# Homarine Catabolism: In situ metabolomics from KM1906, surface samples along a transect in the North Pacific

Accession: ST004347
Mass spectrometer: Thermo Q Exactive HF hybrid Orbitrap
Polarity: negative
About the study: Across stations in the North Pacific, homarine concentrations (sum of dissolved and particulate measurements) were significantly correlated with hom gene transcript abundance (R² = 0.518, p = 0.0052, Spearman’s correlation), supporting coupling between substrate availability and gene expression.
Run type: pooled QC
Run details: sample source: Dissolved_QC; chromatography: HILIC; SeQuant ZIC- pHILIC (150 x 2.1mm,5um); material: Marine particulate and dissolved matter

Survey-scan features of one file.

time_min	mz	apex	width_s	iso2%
18.66	256.237	6.2e4	37	-
18.66	146.024	5.2e4	10	-
18.69	220.936	7.4e4	58	-
18.71	257.925	5.0e4	6	-
18.73	237.125	5.9e4	21	-
18.73	165.019	5.0e4	13	-
18.74	214.082	3.1e5	11	-
18.76	216.089	7.4e4	15	-
18.76	117.091	6.6e4	35	-
18.76	146.097	5.9e4	5	-
18.76	183.067	5.1e4	9	-
18.76	95.975	4.9e4	12	-
18.77	172.007	4.5e4	8	-
18.77	96.987	3.7e4	7	-
18.79	212.131	1.0e5	10	-
18.79	227.300	7.4e4	23	-
18.79	337.899	6.8e4	12	-
18.80	122.035	2.9e5	8	-
18.80	107.024	2.0e5	19	-
18.80	310.903	1.5e5	110	-
18.80	113.035	1.1e5	23	-
18.80	191.057	7.0e4	12	-
18.80	161.083	6.7e4	9	-
18.80	178.062	6.2e4	7	-
18.80	61.036	5.8e4	14	-
18.80	193.073	5.2e4	8	-
18.80	191.094	4.7e4	5	-
18.80	72.992	4.6e4	20	-
18.80	112.040	4.6e4	5	-
18.80	370.870	3.2e4	10	-
18.82	212.132	1.0e5	43	-
18.82	458.840	7.8e4	6	-
18.82	380.863	6.8e4	18	-
18.82	322.887	4.7e4	11	-
18.82	68.024	4.4e4	9	-
18.85	101.060	2.9e5	235	-
18.85	162.067	2.2e5	26	-
18.85	186.078	1.7e5	26	-
18.85	156.056	8.1e4	8	-
18.85	133.059	7.7e4	34	-
18.85	74.992	7.4e4	18	-
18.85	91.980	3.4e4	5	-
18.87	436.859	5.7e4	43	-
18.88	87.044	3.2e5	653	-
18.88	143.107	2.8e5	221	-
18.88	184.063	6.2e4	11	-
18.88	165.019	5.1e4	7	-
18.88	195.939	4.0e4	7	-
18.90	174.954	2.0e5	208	-
18.90	96.959	1.8e5	8	-
18.90	398.874	8.6e4	90	-
18.90	117.019	6.8e4	34	-
18.90	272.922	5.0e4	33	-
18.90	200.945	4.6e4	13	-
18.90	204.089	4.1e4	8	-
18.91	151.039	1.2e5	25	-
18.91	135.044	3.4e4	6	-
18.93	82.040	2.1e5	24	-
18.93	111.019	1.5e5	24	-
18.93	71.013	7.6e4	31	-
18.93	94.004	7.0e4	12	-
18.93	201.078	6.3e4	13	-
18.93	178.062	6.2e4	6	-
18.93	108.039	5.0e4	9	-
18.93	123.602	4.5e4	8	-
18.94	129.030	5.2e4	23	-
18.94	61.036	5.1e4	13	-
18.96	235.122	7.9e4	9	-
18.96	165.078	6.7e4	21	-
18.96	283.630	6.0e4	17	-
18.96	78.966	4.6e4	13	-
18.98	212.018	1.0e5	80	-
18.98	458.841	5.8e4	21	-
18.99	210.079	7.1e4	18	-
18.99	185.083	5.6e4	7	-
18.99	122.071	3.7e4	17	-
19.01	234.933	1.8e5	187	-
19.01	120.019	6.2e4	21	-
19.01	206.950	4.4e4	6	-
19.01	282.856	4.3e4	13	-
19.02	150.030	8.3e4	24	-
19.02	72.008	6.2e4	29	-
19.02	280.904	5.7e4	28	-
19.02	165.041	5.4e4	11	-
19.04	61.009	5.3e4	41	-
19.04	112.998	5.0e4	44	-
19.05	141.000	2.0e5	22	-
19.05	227.297	7.9e4	20	-
19.05	164.082	6.0e4	13	-
19.07	66.009	3.3e5	4	-
19.07	90.009	1.7e5	5	-
19.07	69.008	1.2e5	12	-
19.07	108.056	9.0e4	25	-
19.07	132.020	7.2e4	11	-
19.07	179.057	6.1e4	12	-
19.07	98.035	6.1e4	8	-
19.07	225.089	5.3e4	11	-
19.07	104.024	5.2e4	8	-
19.09	96.959	2.0e5	28	-
19.09	292.892	1.0e5	124	-
